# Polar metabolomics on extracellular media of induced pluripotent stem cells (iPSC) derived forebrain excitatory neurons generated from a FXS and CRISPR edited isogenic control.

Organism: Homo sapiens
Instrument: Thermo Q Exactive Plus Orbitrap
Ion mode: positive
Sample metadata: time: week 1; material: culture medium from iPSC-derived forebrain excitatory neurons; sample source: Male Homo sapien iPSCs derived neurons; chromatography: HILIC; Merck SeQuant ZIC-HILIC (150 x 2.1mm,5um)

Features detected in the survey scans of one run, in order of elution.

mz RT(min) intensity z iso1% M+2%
247.119 4.49 4.1e4 - - -
194.104 4.49 4.0e4 - - -
141.983 4.49 3.7e4 - - -
264.082 4.51 6.6e4 - - -
258.134 4.51 6.3e4 - - -
129.139 4.51 5.9e4 - - -
393.297 4.51 5.2e4 - - -
251.070 4.51 4.6e4 - - -
178.132 4.51 4.3e4 - - -
188.129 4.51 4.1e4 - - -
146.060 4.51 3.9e4 - - -
305.124 4.53 2.9e5 1 20 -
97.992 4.53 1.3e5 - - -
118.083 4.53 8.7e4 - - -
388.342 4.53 3.9e4 - - -
118.082 4.56 1.1e5 - - -
283.122 4.56 9.4e4 - - -
90.055 4.56 9.1e4 - - -
102.067 4.56 7.5e4 - - -
160.097 4.56 7.3e4 - - -
182.056 4.56 5.3e4 - - -
156.138 4.56 4.3e4 - - -
232.083 4.56 4.1e4 - - -
123.041 4.58 3.3e5 - - -
145.134 4.58 1.8e5 - - -
209.103 4.58 1.5e5 - - -
194.067 4.58 1.4e5 - - -
184.097 4.58 1.4e5 - - -
87.092 4.58 1.3e5 - - -
193.108 4.58 1.1e5 - - -
165.114 4.58 1.0e5 - - -
100.051 4.58 8.8e4 - - -
88.113 4.58 8.1e4 - - -
154.061 4.58 5.4e4 - - -
186.944 4.58 4.4e4 - - -
192.077 4.58 3.3e4 - - -
163.098 4.61 2.7e5 - - -
138.066 4.61 2.3e5 - - -
208.133 4.61 8.1e4 - - -
133.076 4.61 7.1e4 - - -
169.108 4.61 7.0e4 - - -
416.373 4.61 6.8e4 - - -
154.050 4.61 4.1e4 - - -
115.087 4.63 3.9e5 - - -
126.066 4.63 2.9e5 - - -
149.082 4.63 2.3e5 - - -
146.980 4.63 1.5e5 - - -
164.093 4.63 1.4e5 - - -
141.066 4.63 1.2e5 - - -
265.112 4.63 1.1e5 - - -
137.046 4.63 1.0e5 - - -
99.067 4.63 7.8e4 - - -
141.077 4.63 5.8e4 - - -
232.119 4.63 5.3e4 - - -
71.061 4.63 4.3e4 - - -
137.107 4.63 3.8e4 - - -
112.095 4.63 3.7e4 - - -
153.113 4.63 3.7e4 - - -
140.082 4.66 4.6e5 - - -
210.134 4.66 2.9e5 - - -
116.107 4.66 1.2e5 - - -
250.043 4.66 1.1e5 - - -
184.108 4.66 5.1e4 - - -
163.075 4.66 3.9e4 - - -
129.066 4.68 1.2e5 - - -
135.067 4.68 1.0e5 - - -
126.103 4.68 8.9e4 - - -
116.082 4.68 6.0e4 - - -
478.165 4.68 5.9e4 - - -
245.149 4.68 5.8e4 - - -
207.124 4.68 4.9e4 - - -
187.144 4.68 4.8e4 - - -
170.118 4.68 4.8e4 - - -
221.115 4.68 4.1e4 - - -
164.067 4.70 1.6e5 - - -
145.069 4.70 7.2e4 - - -
146.118 4.73 3.0e5 - - -
267.077 4.73 1.9e5 - - -
128.082 4.73 1.8e5 - - -
227.085 4.73 1.6e5 - - -
148.097 4.73 1.2e5 - - -
146.081 4.73 1.0e5 - - -
203.111 4.73 9.0e4 - - -
259.190 4.73 6.1e4 - - -
154.123 4.73 5.9e4 - - -
232.040 4.75 2.0e5 - - -
421.137 4.75 1.7e5 - - -
237.091 4.75 1.7e5 - - -
261.121 4.75 1.4e5 - - -
165.077 4.75 1.2e5 - - -
216.066 4.75 1.2e5 - - -
139.988 4.75 8.1e4 - - -
166.123 4.75 6.4e4 - - -
193.095 4.78 2.4e5 - - -
198.079 4.78 2.0e5 - - -
214.099 4.78 1.8e5 - - -
212.106 4.78 1.4e5 - - -
170.065 4.78 1.2e5 - - -
155.093 4.78 9.1e4 - - -
166.071 4.80 3.4e5 - - -
280.121 4.80 3.0e5 - - -
209.095 4.80 2.6e5 - - -
120.092 4.82 4.7e5 - - -
119.073 4.82 4.1e5 - - -
397.111 4.82 3.6e5 - - -
101.108 4.82 1.6e5 - - -
120.124 4.85 4.7e5 - - -
120.100 4.85 2.4e5 - - -
404.218 4.85 2.3e5 - - -
94.066 4.85 2.1e5 - - -
120.062 4.85 2.1e5 - - -
166.057 4.85 2.0e5 - - -
257.147 4.87 2.3e5 - - -
333.148 4.87 2.2e5 - - -
394.161 4.87 1.7e5 - - -
554.159 4.87 1.6e5 - - -
552.164 4.89 4.1e5 - - -
245.059 4.89 1.8e5 - - -
411.062 4.92 3.8e5 - - -
389.080 4.92 3.3e5 - - -
310.128 4.92 2.7e5 - - -
534.191 4.92 2.4e5 - - -
208.097 4.92 2.1e5 - - -
162.091 4.92 1.9e5 - - -
79.054 4.92 1.7e5 - - -
213.094 4.92 1.5e5 - - -
279.159 4.92 1.5e5 - - -
366.095 4.94 3.5e5 - - -
372.102 4.94 2.9e5 - - -
561.208 4.94 2.9e5 - - -
540.195 4.94 2.7e5 - - -
161.108 4.94 2.4e5 - - -
106.065 4.94 1.8e5 - - -
325.191 4.94 1.1e5 - - -
166.106 4.97 4.6e5 - - -
172.076 4.97 2.6e5 - - -
304.059 4.97 2.2e5 - - -
132.081 4.97 1.5e5 - - -
244.063 4.97 1.0e5 - - -
120.056 4.99 2.3e5 - - -
519.216 4.99 2.1e5 - - -
391.094 4.99 1.6e5 - - -
105.061 4.99 1.4e5 - - -
211.054 4.99 1.2e5 - - -
251.054 5.01 1.7e5 - - -
374.023 5.01 1.5e5 - - -
237.196 5.04 1.2e5 - - -
263.146 5.06 8.1e4 - - -
253.122 5.08 3.5e5 - - -
182.081 5.08 2.2e5 - - -
172.097 5.08 2.2e5 - - -
333.147 5.08 1.7e5 - - -
136.022 5.08 1.3e5 - - -
172.112 5.08 8.5e4 - - -
139.098 5.11 4.6e5 - - -
236.073 5.11 2.7e5 - - -
186.112 5.11 1.9e5 - - -
137.082 5.11 1.7e5 - - -
275.103 5.11 1.4e5 - - -
146.081 5.11 1.3e5 - - -
164.093 5.11 1.1e5 - - -
113.091 5.11 8.0e4 - - -
268.104 5.11 6.7e4 - - -
177.114 5.11 6.5e4 - - -
122.096 5.13 2.4e5 - - -
98.060 5.13 1.7e5 - - -
527.224 5.13 1.7e5 - - -
302.125 5.13 1.4e5 - - -
148.087 5.13 1.4e5 - - -
128.082 5.13 1.3e5 - - -
241.154 5.13 1.3e5 - - -
365.207 5.13 1.2e5 - - -
141.066 5.13 1.0e5 - - -
164.071 5.13 7.9e4 - - -
133.076 5.13 6.9e4 - - -
145.069 5.13 6.7e4 - - -
112.040 5.13 5.7e4 - - -
445.165 5.16 4.5e5 - - -
192.102 5.16 1.8e5 - - -
252.049 5.16 1.8e5 - - -
175.002 5.16 1.3e5 - - -
87.056 5.16 1.1e5 - - -
284.128 5.16 8.6e4 - - -
115.050 5.16 7.5e4 - - -
541.148 5.16 7.2e4 - - -
158.081 5.16 6.8e4 - - -
84.045 5.16 5.8e4 - - -
236.164 5.16 5.0e4 - - -
85.077 5.18 1.7e5 - - -
125.082 5.18 1.6e5 - - -
204.102 5.18 1.3e5 - - -
89.071 5.18 8.1e4 - - -
265.112 5.18 7.8e4 - - -
181.108 5.18 7.3e4 - - -
205.108 5.18 5.8e4 - - -
182.104 5.18 5.6e4 - - -
183.088 5.18 5.3e4 - - -
194.137 5.18 3.9e4 - - -
136.076 5.20 3.8e5 - - -
111.092 5.20 3.4e5 - - -
112.051 5.20 3.1e5 - - -
136.087 5.20 2.9e5 - - -
214.144 5.20 2.4e5 - - -
125.071 5.20 2.4e5 - - -
101.071 5.20 2.1e5 - - -
163.098 5.20 2.0e5 - - -
159.113 5.20 1.9e5 - - -
109.076 5.20 1.8e5 - - -
174.113 5.20 1.8e5 - - -
274.107 5.20 1.8e5 - - -
134.071 5.20 1.6e5 - - -
213.123 5.20 1.5e5 - - -
179.093 5.20 1.4e5 - - -
146.118 5.20 1.4e5 - - -
428.275 5.20 9.5e4 - - -
180.138 5.20 8.4e4 - - -
138.055 5.20 7.6e4 - - -
164.082 5.20 7.6e4 - - -
230.117 5.20 7.3e4 - - -
222.099 5.20 7.2e4 - - -
155.093 5.20 7.1e4 - - -
230.139 5.20 6.9e4 - - -
125.038 5.20 6.5e4 - - -
218.117 5.20 6.4e4 - - -
165.102 5.20 6.3e4 - - -
100.051 5.20 6.1e4 - - -
135.067 5.20 5.9e4 - - -
160.076 5.20 5.9e4 - - -
130.098 5.20 5.8e4 - - -
182.048 5.20 5.1e4 - - -
167.118 5.20 5.0e4 - - -
147.055 5.20 4.7e4 - - -
151.098 5.23 2.2e5 - - -
128.954 5.23 1.8e5 - - -
126.055 5.23 1.7e5 - - -
180.102 5.23 1.7e5 - - -
152.082 5.23 1.6e5 - - -
232.040 5.23 1.4e5 - - -
198.112 5.23 1.2e5 - - -
118.082 5.23 1.2e5 - - -
139.087 5.23 1.0e5 - - -
151.087 5.23 9.7e4 - - -
127.050 5.23 9.4e4 - - -
206.117 5.23 8.9e4 - - -
338.118 5.23 8.4e4 - - -
284.197 5.23 7.6e4 - - -
124.041 5.23 6.2e4 - - -
102.067 5.23 6.1e4 - - -
184.108 5.23 4.9e4 - - -
164.107 5.23 4.9e4 - - -
177.139 5.23 4.4e4 - - -
167.154 5.23 4.4e4 - - -
141.077 5.23 4.4e4 - - -
139.018 5.25 2.6e5 - - -
102.128 5.25 1.7e5 - - -
115.123 5.25 1.7e5 - - -
217.097 5.25 1.5e5 - - -
178.072 5.25 9.9e4 - - -
128.107 5.25 9.8e4 - - -
170.092 5.25 7.1e4 - - -
405.200 5.25 7.0e4 - - -
119.049 5.25 6.6e4 - - -
103.087 5.25 4.7e4 - - -
335.158 5.25 4.1e4 - - -
113.071 5.28 3.1e5 - - -
99.056 5.28 2.9e5 - - -
130.086 5.28 2.0e5 - - -
154.097 5.28 1.8e5 - - -
244.118 5.28 1.8e5 - - -
178.086 5.28 1.7e5 - - -
127.123 5.28 1.6e5 - - -
118.091 5.28 1.4e5 - - -
204.088 5.28 1.2e5 - - -
138.103 5.28 1.2e5 - - -
157.097 5.28 1.1e5 - - -
126.092 5.28 1.1e5 - - -
168.150 5.28 1.0e5 - - -
153.066 5.28 8.3e4 - - -
416.373 5.28 7.1e4 - - -
160.097 5.28 7.1e4 - - -
232.118 5.28 6.6e4 - - -
98.097 5.28 6.0e4 - - -
150.055 5.28 5.7e4 - - -
216.058 5.28 4.9e4 - - -
228.098 5.30 2.4e5 - - -
125.108 5.30 2.1e5 - - -
132.096 5.30 2.0e5 - - -
128.071 5.30 1.8e5 - - -
149.082 5.30 1.8e5 - - -
129.139 5.30 1.7e5 - - -
150.077 5.30 1.6e5 - - -
97.992 5.30 1.4e5 - - -
102.092 5.30 1.3e5 - - -
110.060 5.30 1.3e5 - - -
216.066 5.30 1.2e5 - - -
186.124 5.30 1.1e5 - - -
252.102 5.30 1.1e5 - - -
117.066 5.30 9.1e4 - - -
213.160 5.30 8.3e4 - - -
123.067 5.30 8.2e4 - - -
135.092 5.30 7.7e4 - - -
180.113 5.30 5.7e4 - - -
100.040 5.30 5.5e4 - - -
303.123 5.30 5.3e4 - - -
129.055 5.30 4.5e4 - - -
156.077 5.33 2.6e5 - - -
210.113 5.33 2.4e5 - - -
176.066 5.33 2.3e5 - - -
145.134 5.33 2.2e5 - - -
84.081 5.33 2.0e5 - - -
150.103 5.33 1.2e5 - - -
236.124 5.33 1.0e5 - - -
130.050 5.33 9.1e4 - - -
149.071 5.33 8.2e4 - - -
97.040 5.33 6.9e4 - - -
186.033 5.33 6.7e4 - - -
117.074 5.33 6.4e4 - - -
176.107 5.33 6.3e4 - - -
181.097 5.33 5.0e4 - - -
268.140 5.33 4.9e4 - - -
89.108 5.33 4.7e4 - - -
253.129 5.35 1.0e5 - - -
514.313 5.35 9.6e4 - - -
169.097 5.35 7.8e4 - - -
155.082 5.35 7.8e4 - - -
153.102 5.35 7.7e4 - - -
175.087 5.35 7.5e4 - - -
196.133 5.35 5.8e4 - - -
326.193 5.35 5.6e4 - - -
131.082 5.35 5.3e4 - - -
122.060 5.35 4.4e4 - - -
168.138 5.37 3.7e5 - - -
220.118 5.37 3.4e5 - - -
156.991 5.37 3.2e5 - - -
149.023 5.37 3.0e5 - - -
155.154 5.37 2.8e5 - - -
203.121 5.37 1.7e5 - - -
152.071 5.37 1.6e5 - - -
157.989 5.37 1.5e5 - - -
200.184 5.37 1.4e5 - - -
132.087 5.37 1.4e5 - - -
139.988 5.37 1.3e5 - - -
167.083 5.37 1.3e5 - - -
372.319 5.37 1.3e5 - - -
383.217 5.37 1.2e5 - - -
313.176 5.37 1.1e5 - - -
185.128 5.37 1.1e5 - - -
169.134 5.37 9.0e4 - - -
172.133 5.37 8.8e4 - - -
116.107 5.37 8.4e4 - - -
234.185 5.37 7.3e4 - - -
209.092 5.37 7.2e4 - - -
169.076 5.37 6.9e4 - - -
207.101 5.37 6.4e4 - - -
472.176 5.40 4.0e5 - - -
132.106 5.40 3.5e5 - - -
370.233 5.40 2.0e5 - - -
203.081 5.40 1.7e5 - - -
163.112 5.40 1.1e5 - - -
193.109 5.40 8.7e4 - - -
178.109 5.40 8.0e4 - - -
191.093 5.40 7.0e4 - - -
99.067 5.40 6.6e4 - - -
112.112 5.40 6.5e4 - - -
113.060 5.40 6.4e4 - - -
215.139 5.40 6.1e4 - - -
108.056 5.40 5.1e4 - - -
759.267 5.42 3.7e5 - - -
280.121 5.42 2.5e5 - - -
710.274 5.42 2.5e5 - - -
327.206 5.42 2.2e5 - - -
132.109 5.42 2.0e5 - - -
221.092 5.42 2.0e5 - - -
198.080 5.42 2.0e5 - - -
129.066 5.42 1.4e5 - - -
158.118 5.42 1.2e5 - - -
288.191 5.42 8.4e4 - - -
86.093 5.42 7.3e4 - - -
753.250 5.45 3.3e5 - - -
250.093 5.45 1.6e5 - - -
132.093 5.45 1.5e5 - - -
534.123 5.47 4.4e5 - - -
182.085 5.47 3.9e5 - - -
342.169 5.47 2.8e5 - - -
234.149 5.47 1.8e5 - - -
404.185 5.47 1.7e5 - - -
200.164 5.47 1.3e5 - - -
734.275 5.52 2.3e5 - - -
107.061 5.52 2.2e5 - - -
148.097 5.52 1.7e5 - - -
81.920 5.52 1.3e5 - - -
312.195 5.54 3.1e5 - - -
76.076 5.54 2.4e5 - - -
243.106 5.56 3.9e5 - - -
164.067 5.56 1.3e5 - - -
515.161 5.61 3.7e5 - - -
279.060 5.61 3.5e5 - - -
132.115 5.61 3.4e5 - - -
106.087 5.61 3.0e5 - - -
372.206 5.61 2.3e5 - - -
